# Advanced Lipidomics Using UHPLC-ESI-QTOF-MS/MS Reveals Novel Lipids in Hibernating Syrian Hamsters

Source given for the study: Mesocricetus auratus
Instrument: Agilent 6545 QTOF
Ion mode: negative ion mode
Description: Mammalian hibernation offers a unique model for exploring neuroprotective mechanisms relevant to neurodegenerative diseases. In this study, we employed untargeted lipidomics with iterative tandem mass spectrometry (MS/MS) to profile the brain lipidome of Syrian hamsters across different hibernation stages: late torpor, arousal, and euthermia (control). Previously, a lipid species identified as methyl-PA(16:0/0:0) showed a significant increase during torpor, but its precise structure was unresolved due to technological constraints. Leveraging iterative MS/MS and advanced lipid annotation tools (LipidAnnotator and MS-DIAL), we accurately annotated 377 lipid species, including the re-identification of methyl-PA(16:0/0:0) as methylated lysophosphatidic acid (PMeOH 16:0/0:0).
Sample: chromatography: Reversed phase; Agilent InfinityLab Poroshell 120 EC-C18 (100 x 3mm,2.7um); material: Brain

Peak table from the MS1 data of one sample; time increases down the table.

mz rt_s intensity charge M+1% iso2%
89.0244 672 5.1e2 - - -
1026.8516 672 5.0e2 - - -
470.2779 673 2.0e3 - - -
1082.7899 673 1.0e3 1 64 -
1096.8050 673 8.7e2 1 66 32
482.2995 673 8.0e2 - - -
1076.8348 673 7.8e2 1 71 -
907.6363 673 7.2e2 - - -
1110.8207 673 7.1e2 1 71 -
242.1761 673 4.4e2 - - -
956.6117 674 2.9e3 1 77 28
896.6600 674 1.7e3 1 67 -
924.6926 674 1.6e3 1 57 -
278.1863 674 6.3e2 - - -
199.1694 674 6.1e2 - - -
928.6718 674 5.8e2 - - -
1498.1637 674 5.6e2 1 99 -
1058.6095 674 4.9e2 - - -
956.5614 674 4.4e2 - - -
881.6473 675 2.2e3 - - -
928.5838 675 2.1e3 1 58 -
842.6311 675 2.0e3 1 58 24
776.5582 675 1.1e3 1 44 -
441.2621 675 1.1e3 1 35 -
876.5576 675 7.4e2 1 72 95
1088.8364 675 7.2e2 - - -
1074.8218 675 6.0e2 1 76 -
542.4940 675 5.8e2 - - -
292.2025 675 5.4e2 - - -
1122.8189 675 5.3e2 - - -
822.6249 675 5.2e2 - - -
84.0278 675 4.9e2 - - -
1080.9010 675 4.9e2 - - -
880.5928 675 4.6e2 - - -
1020.6560 675 2.2e3 1 54 32
1042.6380 675 1.7e3 1 52 22
972.5524 675 1.0e3 1 61 -
132.9226 675 7.3e2 - - -
1124.6403 675 7.0e2 1 65 -
1524.1782 675 5.9e2 1 102 -
157.1226 675 5.3e2 - - -
811.5276 675 4.7e2 - - -
960.6344 676 1.4e3 1 50 -
905.7451 676 8.0e2 1 37 -
699.5331 676 5.6e2 - - -
876.7112 677 1.7e3 1 64 29
703.5463 677 7.4e2 - - -
858.7281 677 6.7e2 1 69 -
1166.6278 677 5.5e2 1 71 -
1054.5551 677 5.4e2 - - -
1293.0892 677 5.1e2 - - -
835.5385 677 4.9e2 - - -
832.5467 678 3.5e3 1 66 30
842.7267 678 2.5e3 1 60 -
99.0229 678 2.2e3 - - -
914.5498 678 1.7e3 1 67 31
685.5724 678 8.0e2 1 56 -
703.5535 678 6.9e2 - - -
389.2914 678 6.0e2 - - -
647.5054 678 5.7e2 - - -
664.5666 678 3.6e3 1 37 12
158.9746 678 2.2e3 - - -
890.5490 678 2.1e3 1 66 19
856.7426 678 1.9e3 1 78 -
890.7267 678 1.8e3 1 63 31
130.9432 678 1.7e3 - - -
870.7573 678 1.6e3 1 66 27
904.7421 678 1.5e3 - - -
305.0221 678 1.2e3 - - -
996.5516 678 7.7e2 1 76 40
655.5694 678 7.7e2 - - -
684.5226 678 7.7e2 1 46 -
663.5690 678 7.2e2 - - -
648.4979 678 7.1e2 - - -
525.4662 678 7.1e2 1 51 -
638.5356 678 6.7e2 - - -
884.7737 678 6.6e2 - - -
697.5769 678 6.5e2 - - -
908.6421 678 5.6e2 - - -
784.5439 678 5.5e2 - - -
1151.0862 678 5.1e2 - - -
682.5571 678 5.0e2 - - -
1130.0781 679 2.4e3 1 78 41
84.0113 679 2.3e3 - - -
584.5415 679 1.9e3 1 38 -
640.5518 679 7.9e2 1 55 -
692.5966 679 7.2e2 - - -
607.5412 679 6.7e2 - - -
670.5615 679 5.7e2 - - -
159.9756 679 5.5e2 - - -
644.5067 679 5.5e2 - - -
608.5581 679 4.3e2 - - -
648.5679 680 3.7e3 - - -
610.5401 680 3.6e3 1 45 20
646.5026 680 1.5e3 - - -
664.5161 680 9.0e2 1 51 95
656.5476 680 6.7e2 - - -
846.7908 680 6.5e2 1 86 -
638.5721 680 6.3e2 - - -
1292.0866 680 5.5e2 - - -
